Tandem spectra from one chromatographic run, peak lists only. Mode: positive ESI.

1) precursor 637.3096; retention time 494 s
147.118 7
239.048 3
337.025 22
338.027 3
393.089 30
394.091 5
469.120 5
525.183 31
526.185 8
581.245 100
582.249 35
583.251 6
637.308 39

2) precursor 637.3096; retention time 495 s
147.118 9
239.048 4
295.109 3
337.025 26
338.030 4
393.088 36
394.093 7
469.120 6
525.182 32
526.186 9
581.246 100
582.250 32
583.251 6
637.310 38

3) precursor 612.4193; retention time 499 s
180.989 3
269.131 3
315.099 3
317.170 3
331.094 4
337.102 3
610.412 3
612.414 100

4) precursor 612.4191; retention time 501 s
180.989 3
269.138 5
315.099 3
317.170 3
331.221 3
337.108 2
389.163 2
543.232 3
561.252 3
609.321 3
610.408 2
612.416 100

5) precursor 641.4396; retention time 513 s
325.194 3
337.107 3
638.418 2
639.421 2
641.435 100

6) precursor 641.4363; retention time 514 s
325.201 4
337.106 5
641.436 100

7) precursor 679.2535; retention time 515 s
337.105 54
338.110 9
339.112 3
365.049 2
365.138 100
366.141 29
367.140 5
677.447 4

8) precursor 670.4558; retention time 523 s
325.194 3
337.108 5
365.138 5
667.400 8
667.505 6
668.420 5
668.514 3
670.458 100

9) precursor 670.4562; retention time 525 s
337.106 2
447.296 2
563.385 2
667.408 4
667.519 3
670.458 100

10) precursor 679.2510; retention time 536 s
108.088 3
117.093 6
337.104 48
338.110 16
365.138 100
366.140 30
367.142 3

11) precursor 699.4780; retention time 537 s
117.090 2
186.125 2
337.104 3
459.321 2
697.464 2
699.480 100

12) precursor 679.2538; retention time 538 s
87.046 2
99.083 3
115.074 3
117.092 6
175.131 3
337.104 47
338.111 8
365.136 100
366.141 21
367.141 2
677.404 2

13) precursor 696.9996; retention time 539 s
117.090 67
337.105 100
389.244 29
447.304 37
505.340 53
563.390 34
693.466 30

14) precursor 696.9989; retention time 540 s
175.134 41
331.205 38
337.110 100
384.325 46
389.251 46
401.350 34
447.294 30
563.381 39
693.448 33

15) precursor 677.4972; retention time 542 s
87.042 3
108.086 2
115.077 3
117.092 7
137.108 4
337.106 52
338.108 11
365.137 100
366.141 20
367.138 2

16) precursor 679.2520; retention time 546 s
117.091 2
337.105 43
338.107 10
364.359 6
365.135 100
366.139 26
367.145 2
381.386 19
382.389 2
645.631 21
646.633 6
663.643 3
677.448 4

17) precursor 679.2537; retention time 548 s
100.114 3
175.132 2
337.104 42
338.108 13
364.363 5
365.137 100
366.141 15
367.145 3
381.384 14
382.387 5
645.629 13
646.639 5
663.646 3
677.435 3

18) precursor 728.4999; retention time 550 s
99.083 1
117.095 1
175.135 2
186.126 1
233.174 1
337.105 1
389.251 3
447.289 1
563.373 2
621.411 2
622.414 1
679.457 1
725.496 3
725.835 5
726.173 6
726.501 2
728.499 100

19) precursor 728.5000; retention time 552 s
117.091 2
157.104 2
186.123 1
233.174 1
313.198 1
337.105 3
447.299 1
505.341 1
563.386 1
725.498 6
725.837 7
726.171 4
726.492 1
726.835 1
728.500 100

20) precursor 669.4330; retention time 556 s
646.428 7
646.921 5
667.407 14
667.479 4
669.431 100

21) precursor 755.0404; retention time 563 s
117.090 78
175.134 65
215.145 46
337.107 49
338.109 33
389.259 64
447.295 44
505.338 100
563.374 34
679.463 77

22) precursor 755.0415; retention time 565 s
157.103 67
175.133 62
186.125 49
337.105 51
387.238 41
389.256 73
447.283 89
621.424 100
679.459 74
737.499 42

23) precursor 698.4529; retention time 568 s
87.043 7
337.108 7
384.320 9
675.453 6
675.950 5
698.454 100

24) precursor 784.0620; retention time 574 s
117.093 99
175.135 57
337.107 96
389.252 42
447.300 77
447.340 45
448.299 46
505.325 92
563.370 100
621.419 85
679.463 64
680.466 55
737.520 43

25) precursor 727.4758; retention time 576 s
117.083 5
704.479 6
725.497 15
725.832 18
727.476 100

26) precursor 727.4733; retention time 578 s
115.076 6
175.133 5
704.474 6
704.965 6
725.494 10
725.830 14
727.476 100

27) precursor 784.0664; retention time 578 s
117.093 100
175.131 55
284.812 49
337.104 92
447.291 60
505.339 55
563.378 73
621.421 65
679.450 45

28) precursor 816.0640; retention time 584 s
190.903 2
337.104 4
389.246 2
447.294 2
505.333 3
621.417 2
814.561 6
816.062 100

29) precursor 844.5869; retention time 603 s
117.093 3
337.103 6
447.297 3
621.420 3
679.464 4
844.582 100

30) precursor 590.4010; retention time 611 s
135.039 3
175.068 3
233.109 3
559.018 3
590.399 100

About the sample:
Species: Homo sapiens
Acquired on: maXis
Preparation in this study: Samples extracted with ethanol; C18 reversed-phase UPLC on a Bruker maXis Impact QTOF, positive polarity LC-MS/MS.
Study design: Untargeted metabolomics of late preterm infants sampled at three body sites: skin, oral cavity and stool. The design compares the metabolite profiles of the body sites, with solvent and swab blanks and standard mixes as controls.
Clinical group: healthy late preterm infant
Material: skin swab
Method: C18 RP-UPLC maXis Impact positive mode
Tags: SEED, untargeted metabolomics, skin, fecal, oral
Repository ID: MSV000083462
